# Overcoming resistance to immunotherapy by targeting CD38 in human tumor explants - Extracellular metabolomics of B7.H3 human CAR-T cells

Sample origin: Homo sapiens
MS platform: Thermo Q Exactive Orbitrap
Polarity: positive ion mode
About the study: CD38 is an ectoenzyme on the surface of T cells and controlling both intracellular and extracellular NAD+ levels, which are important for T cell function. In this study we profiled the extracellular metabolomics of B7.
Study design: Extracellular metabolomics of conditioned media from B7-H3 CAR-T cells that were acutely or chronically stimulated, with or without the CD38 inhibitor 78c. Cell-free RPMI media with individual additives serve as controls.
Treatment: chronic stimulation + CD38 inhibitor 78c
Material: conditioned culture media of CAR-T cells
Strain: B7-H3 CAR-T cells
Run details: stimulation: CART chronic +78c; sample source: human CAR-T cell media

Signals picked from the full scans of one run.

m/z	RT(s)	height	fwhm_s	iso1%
273.126	317	3.1e6	9	15
130.159	317	3.1e6	26	11
414.121	317	2.2e6	20	-
142.050	317	1.8e6	14	-
509.219	317	1.4e6	59	-
262.165	317	1.3e6	18	-
203.103	317	1.2e6	18	-
110.035	317	5.6e5	15	-
132.066	317	4.9e5	37	-
317.140	317	4.7e5	32	-
315.119	317	4.1e5	10	-
156.085	317	4.1e5	14	-
213.124	317	3.5e5	16	-
108.068	317	3.3e5	17	-
295.066	318	2.8e6	15	-
148.097	318	1.0e6	18	-
272.129	318	8.9e5	9	-
200.055	318	8.0e5	20	-
329.093	318	6.4e5	42	-
172.097	318	5.1e5	24	-
134.081	318	4.8e5	14	-
124.040	318	4.7e5	24	-
308.117	318	3.7e5	26	-
302.104	318	3.5e5	7	-
324.183	319	1.1e6	8	-
174.089	319	6.6e5	16	-
298.115	319	5.3e5	18	-
323.186	319	4.1e5	5	-
380.173	319	3.5e5	10	-
424.216	321	2.2e6	9	16
423.220	321	1.1e6	8	-
266.104	321	9.4e5	9	-
428.157	321	6.5e5	8	-
214.144	321	4.5e5	15	-
427.160	321	3.3e5	6	-
132.061	322	1.4e6	7	-
132.141	322	6.2e5	11	-
234.098	322	4.1e5	31	-
510.221	323	4.1e5	38	-
275.158	323	4.1e5	9	-
258.109	324	1.2e6	18	-
269.138	324	3.5e5	16	-
132.095	325	3.3e6	7	-
132.062	325	2.1e6	7	-
132.093	325	1.4e6	13	-
111.055	325	1.4e6	33	-
169.097	325	9.3e5	26	-
86.076	325	5.5e5	5	-
210.080	325	3.9e5	48	-
169.134	326	3.4e6	5	-
166.098	326	3.1e6	5	-
154.098	326	2.9e6	5	-
143.082	326	2.8e6	6	-
113.071	326	2.6e6	5	-
172.061	326	2.4e6	5	-
101.071	326	2.3e6	8	-
122.072	326	2.3e6	8	-
110.071	326	2.1e6	5	-
243.098	326	2.0e6	7	-
217.119	326	2.0e6	6	-
126.066	326	1.8e6	24	-
170.081	326	1.5e6	5	-
109.076	326	1.5e6	5	-
115.087	326	1.5e6	8	-
170.093	326	1.5e6	6	-
175.098	326	1.4e6	5	-
184.108	326	1.3e6	5	-
202.109	326	1.3e6	5	-
176.093	326	1.2e6	6	-
218.103	326	9.3e5	10	-
128.082	326	9.3e5	6	-
125.083	326	9.0e5	6	-
128.954	326	6.9e5	13	-
99.055	326	6.7e5	11	-
244.119	326	6.7e5	7	-
270.146	326	6.2e5	10	-
208.108	326	6.1e5	18	-
187.144	326	5.7e5	11	-
226.119	326	4.9e5	36	-
182.093	326	4.5e5	15	-
289.139	326	4.4e5	28	-
377.094	326	3.8e5	13	-
84.045	326	3.5e5	34	-
345.131	327	3.3e5	18	-
436.162	327	3.3e5	8	-
192.066	329	2.5e6	17	21
146.060	329	6.1e5	19	-
120.045	329	4.5e5	21	-
416.261	329	4.0e5	17	-
115.123	329	3.5e5	44	-
144.102	330	2.4e6	30	-
245.150	330	2.0e6	18	-
136.076	330	1.6e6	51	-
343.064	330	4.8e5	23	-
417.109	330	3.7e5	36	-
138.116	331	1.5e6	18	-
291.171	331	9.5e5	24	-
132.061	332	2.6e6	13	-
86.094	332	1.5e6	7	-
217.097	332	9.0e5	18	-
